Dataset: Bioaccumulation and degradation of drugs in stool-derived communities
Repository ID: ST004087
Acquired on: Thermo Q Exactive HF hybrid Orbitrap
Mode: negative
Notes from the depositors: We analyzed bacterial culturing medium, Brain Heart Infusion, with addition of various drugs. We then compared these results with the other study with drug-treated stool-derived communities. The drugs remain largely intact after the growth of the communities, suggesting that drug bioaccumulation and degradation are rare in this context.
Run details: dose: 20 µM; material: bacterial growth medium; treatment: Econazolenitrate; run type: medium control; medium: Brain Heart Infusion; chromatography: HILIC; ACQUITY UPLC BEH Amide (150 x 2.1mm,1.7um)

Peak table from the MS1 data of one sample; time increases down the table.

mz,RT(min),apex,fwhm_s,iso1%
243.099,2.44,1.5e5,3,-
413.241,2.44,1.4e5,5,-
469.230,2.44,1.4e5,3,-
419.207,2.44,1.4e5,2,-
111.019,2.45,1.5e6,2,-
113.024,2.45,1.3e6,4,-
287.125,2.45,9.5e5,3,13
259.049,2.45,7.8e5,3,-
302.136,2.45,6.5e5,2,-
219.077,2.45,4.3e5,2,-
304.134,2.45,4.3e5,2,-
351.060,2.45,4.0e5,2,-
191.019,2.45,3.7e5,4,-
78.985,2.45,3.6e5,2,-
156.093,2.45,2.9e5,3,-
274.093,2.45,2.8e5,3,-
471.283,2.45,2.8e5,2,-
243.062,2.45,2.6e5,2,-
294.083,2.45,2.5e5,2,-
157.025,2.45,2.5e5,2,-
218.067,2.45,2.3e5,3,-
429.199,2.45,2.2e5,2,-
345.130,2.45,1.8e5,3,-
287.968,2.45,1.8e5,2,-
179.098,2.45,1.7e5,4,-
267.010,2.45,1.6e5,4,-
356.066,2.45,1.6e5,3,-
391.139,2.45,1.6e5,2,-
405.154,2.45,1.6e5,2,-
273.109,2.45,1.4e5,3,-
389.193,2.45,1.3e5,3,-
116.928,2.45,1.3e6,1,-
187.072,2.45,9.8e5,3,14
231.098,2.45,9.4e5,3,-
445.183,2.45,7.9e5,2,25
257.114,2.45,3.7e5,3,-
367.105,2.45,2.9e5,3,-
158.045,2.45,2.4e5,4,-
375.178,2.45,2.1e5,1,-
367.136,2.45,1.8e5,2,-
249.019,2.45,1.8e5,4,-
442.267,2.45,1.7e5,3,-
246.062,2.45,1.6e5,2,-
284.045,2.45,1.6e5,4,-
242.052,2.46,9.8e5,3,-
187.941,2.46,9.3e5,3,-
756.395,2.46,7.8e5,3,38
366.180,2.46,7.3e5,3,13
510.267,2.46,5.1e5,3,29
232.931,2.46,5.0e5,3,-
272.162,2.46,4.7e5,3,-
617.277,2.46,2.5e5,3,-
316.115,2.46,2.2e5,3,-
314.136,2.46,1.9e5,4,-
175.024,2.46,1.8e5,3,-
444.197,2.46,1.6e5,3,-
217.082,2.46,1.5e5,2,-
227.078,2.46,1.4e5,2,-
450.246,2.46,1.3e5,2,-
142.050,2.47,1.3e6,3,-
322.115,2.47,7.9e5,2,-
279.135,2.47,7.4e5,3,16
376.188,2.47,4.0e5,4,-
144.077,2.47,3.0e5,2,-
174.077,2.47,2.7e5,3,-
459.199,2.47,2.5e5,3,-
229.937,2.47,2.5e5,3,-
501.200,2.47,2.4e5,2,-
470.262,2.47,2.2e5,3,-
323.102,2.47,2.2e5,2,-
204.033,2.47,1.7e5,2,-
392.183,2.47,1.3e5,3,-
409.147,2.47,9.6e5,1,-
365.120,2.47,9.6e5,1,-
305.081,2.47,7.1e5,2,-
245.097,2.47,5.4e5,2,-
177.040,2.47,4.7e5,2,-
284.162,2.47,3.4e5,3,-
363.178,2.47,2.9e5,3,-
236.093,2.47,2.7e5,3,-
319.097,2.47,2.6e5,2,-
224.068,2.47,2.5e5,2,-
117.928,2.47,2.5e5,3,-
425.161,2.47,2.5e5,2,-
333.130,2.47,2.2e5,3,-
141.066,2.47,1.6e5,2,-
258.110,2.47,1.4e5,2,-
393.188,2.48,1.4e6,2,14
401.157,2.48,6.7e5,2,-
297.071,2.48,5.1e5,2,-
201.957,2.48,4.6e5,2,-
88.039,2.48,3.9e5,2,-
134.046,2.48,3.4e5,13,-
396.033,2.48,3.2e5,2,-
444.247,2.48,3.0e5,2,-
657.327,2.48,2.7e5,3,-
260.104,2.48,2.6e5,2,-
131.045,2.48,2.5e5,2,-
409.246,2.48,2.4e5,4,-
488.273,2.48,2.4e5,1,-
